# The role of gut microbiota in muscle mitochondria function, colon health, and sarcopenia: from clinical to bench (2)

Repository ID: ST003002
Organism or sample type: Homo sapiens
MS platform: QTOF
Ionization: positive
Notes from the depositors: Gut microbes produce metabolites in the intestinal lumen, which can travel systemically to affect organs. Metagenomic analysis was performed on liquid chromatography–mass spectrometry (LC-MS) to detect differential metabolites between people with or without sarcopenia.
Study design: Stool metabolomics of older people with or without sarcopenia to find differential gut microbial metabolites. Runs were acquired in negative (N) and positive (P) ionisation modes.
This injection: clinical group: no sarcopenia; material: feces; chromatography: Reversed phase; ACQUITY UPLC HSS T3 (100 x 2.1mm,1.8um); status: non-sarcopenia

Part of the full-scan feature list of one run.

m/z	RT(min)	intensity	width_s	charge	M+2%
659.304	4.61	1.5e4	2	1	7
341.147	4.61	1.2e4	3	1	-
637.322	4.61	8.6e3	2	1	-
357.118	4.61	1.9e3	3	1	-
229.141	4.62	7.4e3	4	1	-
207.159	4.62	6.1e3	4	1	-
623.343	4.64	1.4e4	3	1	5
593.333	4.69	2.5e5	4	1	-
615.313	4.70	4.9e3	5	1	-
613.298	4.71	6.1e3	5	1	-
591.319	4.73	6.0e5	8	1	-
595.345	4.73	1.6e4	6	1	4
319.165	4.75	6.1e3	3	1	-
341.147	4.75	2.4e3	3	1	-
321.181	4.81	3.0e3	3	1	-
621.328	4.83	3.4e4	4	1	16
335.196	4.90	1.9e3	3	-	-
263.128	4.91	7.2e3	3	1	-
321.131	4.91	7.0e3	3	1	-
210.112	4.92	3.3e3	5	1	-
333.181	4.93	2.8e4	3	1	-
387.189	4.93	1.3e4	3	1	-
355.162	4.93	3.1e3	3	1	-
209.104	4.93	2.1e3	3	-	-
301.154	4.93	1.9e3	3	1	-
621.328	5.03	1.9e4	7	-	-
333.180	5.08	1.9e3	3	1	-
381.311	5.10	3.1e3	3	1	-
494.293	5.12	6.3e3	3	1	-
307.096	5.15	5.0e4	3	1	2
243.134	5.15	7.4e3	3	1	-
329.077	5.15	2.8e3	4	-	-
375.178	5.15	3.9e3	3	1	-
349.175	5.16	1.9e3	4	1	-
246.243	5.34	1.2e4	3	1	-
684.420	5.35	2.0e3	3	2	-
695.427	5.37	2.3e3	3	2	-
694.188	5.37	1.6e3	3	2	-
706.433	5.39	2.6e3	3	2	-
706.183	5.39	2.1e3	3	2	-
705.194	5.39	1.9e3	3	2	-
717.440	5.40	2.7e3	3	2	-
716.200	5.40	2.3e3	3	-	-
717.190	5.40	2.3e3	3	2	-
718.679	5.40	1.9e3	3	-	-
950.240	5.40	1.7e3	3	3	-
727.207	5.40	2.9e3	3	-	-
728.196	5.40	2.6e3	3	2	-
729.686	5.40	1.9e3	3	2	-
728.447	5.41	3.1e3	3	2	-
726.957	5.41	1.8e3	3	2	-
737.963	5.41	1.7e3	3	2	-
964.916	5.41	1.7e3	3	3	-
739.453	5.42	3.4e3	3	2	-
738.214	5.42	2.7e3	3	2	-
739.203	5.42	2.6e3	3	2	-
979.592	5.42	1.7e3	3	3	-
740.693	5.42	1.7e3	3	2	-
749.221	5.43	2.6e3	3	2	-
750.210	5.43	2.6e3	3	2	-
751.699	5.43	2.0e3	3	2	-
748.970	5.43	1.9e3	2	2	-
750.460	5.44	4.0e3	3	2	-
760.227	5.44	2.9e3	3	2	-
759.977	5.44	1.9e3	3	2	-
762.456	5.44	1.7e3	3	2	-
751.450	5.44	1.7e3	3	2	-
994.266	5.44	1.7e3	3	3	-
761.466	5.45	4.0e3	3	2	-
761.216	5.45	2.6e3	3	2	-
762.706	5.45	2.1e3	3	2	-
772.473	5.45	3.8e3	3	-	-
771.234	5.45	3.0e3	3	2	-
772.223	5.45	2.4e3	3	2	-
773.712	5.45	2.1e3	3	-	-
770.984	5.45	1.8e3	3	2	-
772.974	5.45	1.7e3	3	-	-
773.464	5.45	1.6e3	3	2	-
783.480	5.46	4.2e3	3	-	-
782.240	5.46	3.0e3	3	2	-
781.990	5.46	2.0e3	3	2	-
784.718	5.46	2.0e3	3	2	-
783.230	5.47	2.6e3	3	2	-
783.981	5.47	2.0e3	3	-	-
794.486	5.48	3.7e3	3	2	-
793.247	5.48	2.7e3	3	2	-
794.237	5.48	2.4e3	3	2	-
795.726	5.48	2.1e3	3	-	-
805.493	5.49	3.3e3	3	2	-
804.253	5.49	2.7e3	3	2	-
805.243	5.49	2.6e3	3	2	-
806.732	5.49	2.0e3	3	2	-
804.002	5.49	1.8e3	3	2	-
816.499	5.50	3.6e3	3	2	-
815.259	5.50	2.8e3	3	2	-
816.250	5.50	2.4e3	3	2	-
817.739	5.50	1.8e3	3	2	-
815.009	5.50	1.7e3	3	2	-
827.256	5.50	2.3e3	3	2	-
827.506	5.51	3.1e3	3	2	-
826.266	5.51	2.5e3	3	2	-
828.746	5.51	1.7e3	3	-	-
838.512	5.52	2.8e3	3	2	-
837.273	5.52	2.6e3	3	2	-
838.263	5.52	2.1e3	3	2	-
683.423	5.52	1.7e3	3	-	-
674.418	5.52	1.7e3	3	-	-
849.519	5.53	2.8e3	3	2	-
848.280	5.53	2.1e3	3	2	-
849.269	5.53	1.8e3	3	2	-
850.759	5.53	1.8e3	3	2	-
683.222	5.53	1.7e3	3	-	-
860.525	5.54	2.6e3	3	2	-
859.286	5.54	2.3e3	3	2	-
859.537	5.54	2.2e3	3	-	-
692.028	5.54	1.9e3	3	-	-
692.228	5.54	1.6e3	3	-	-
870.293	5.55	1.7e3	3	2	-
871.532	5.55	2.4e3	3	2	-
881.300	5.55	1.8e3	3	2	-
701.034	5.55	1.8e3	3	-	-
882.539	5.56	2.3e3	3	2	-
881.550	5.56	1.7e3	3	-	-
893.545	5.57	2.1e3	3	2	-
718.444	5.57	1.7e3	3	-	-
718.644	5.57	1.7e3	3	-	-
904.551	5.58	2.4e3	3	2	-
727.249	5.58	1.8e3	3	-	-
727.450	5.58	1.8e3	3	-	-
903.312	5.58	1.6e3	3	2	-
736.054	5.59	1.9e3	3	-	-
915.558	5.59	1.7e3	3	2	-
926.815	5.59	1.7e3	3	-	-
926.564	5.59	1.6e3	3	2	-
473.216	5.63	2.9e3	3	1	-
128.027	5.64	2.9e3	3	-	-
369.225	5.64	3.9e3	3	1	-
415.173	5.65	2.4e4	3	1	2
205.049	5.65	2.1e3	3	-	-
223.060	5.66	2.6e3	3	-	-
716.318	5.67	2.0e3	3	1	-
379.296	5.69	1.6e4	4	1	2
398.341	5.69	5.0e3	3	1	-
383.327	5.73	1.9e3	3	-	-
365.171	5.76	2.6e3	3	1	-
335.160	5.76	2.6e3	6	1	-
226.180	5.79	3.8e3	3	1	-
266.173	5.79	3.2e3	3	-	-
244.191	5.79	2.8e3	3	1	-
185.115	5.82	3.4e3	32	-	-
382.154	5.84	3.0e3	3	-	-
482.228	5.88	2.7e3	3	1	-
331.165	5.99	2.5e3	4	-	-
363.191	6.05	1.7e3	3	-	-
381.310	6.07	1.8e3	5	1	-
459.237	6.08	2.6e3	3	1	-
363.191	6.14	2.5e3	3	1	-
301.155	6.19	6.1e3	3	1	-
333.181	6.22	4.4e4	3	1	-
517.242	6.22	3.5e3	3	1	-
227.126	6.23	1.2e5	5	1	1
87.044	6.23	5.1e4	5	1	-
205.143	6.23	1.7e4	5	1	-
243.099	6.23	2.1e3	5	-	-
303.111	6.23	1.6e3	4	-	-
345.061	6.28	4.8e3	6	1	-
274.275	6.29	2.1e5	4	1	1
230.248	6.34	2.0e3	4	-	-
318.301	6.36	6.8e4	3	1	1
362.326	6.42	5.9e3	4	1	-
589.301	6.45	3.0e3	6	1	-
591.316	6.50	3.2e3	6	1	19
423.321	6.63	9.1e3	3	1	-
445.303	6.63	6.3e3	3	1	-
228.196	6.63	1.1e4	7	1	-
250.178	6.63	6.4e3	8	1	-
395.146	6.67	8.2e3	3	1	-
203.034	6.67	4.7e3	3	1	-
153.128	6.67	1.9e3	3	-	-
443.242	6.77	1.6e3	3	1	-
292.235	6.87	4.2e4	3	1	1
185.115	6.87	2.9e3	80	-	-
291.229	6.88	1.7e3	4	-	-
329.065	7.00	2.5e3	4	1	-
591.317	7.17	2.8e3	5	1	19
302.306	7.22	8.0e4	3	1	1
413.266	7.22	4.3e3	3	1	-
391.284	7.22	2.7e3	3	1	-
346.332	7.26	1.3e4	3	1	-
443.287	7.27	2.4e3	3	1	-
256.964	7.28	1.7e3	84	-	-
180.978	7.29	1.7e3	84	-	-
415.212	7.35	8.3e3	3	1	-
437.193	7.35	3.2e3	3	1	-
443.288	7.40	4.2e3	3	1	-
421.306	7.41	2.1e3	3	1	-
403.295	7.41	1.8e3	3	-	-
357.279	7.46	5.9e3	3	1	-
300.290	7.55	2.1e3	3	1	-
357.279	7.55	1.8e3	3	1	-
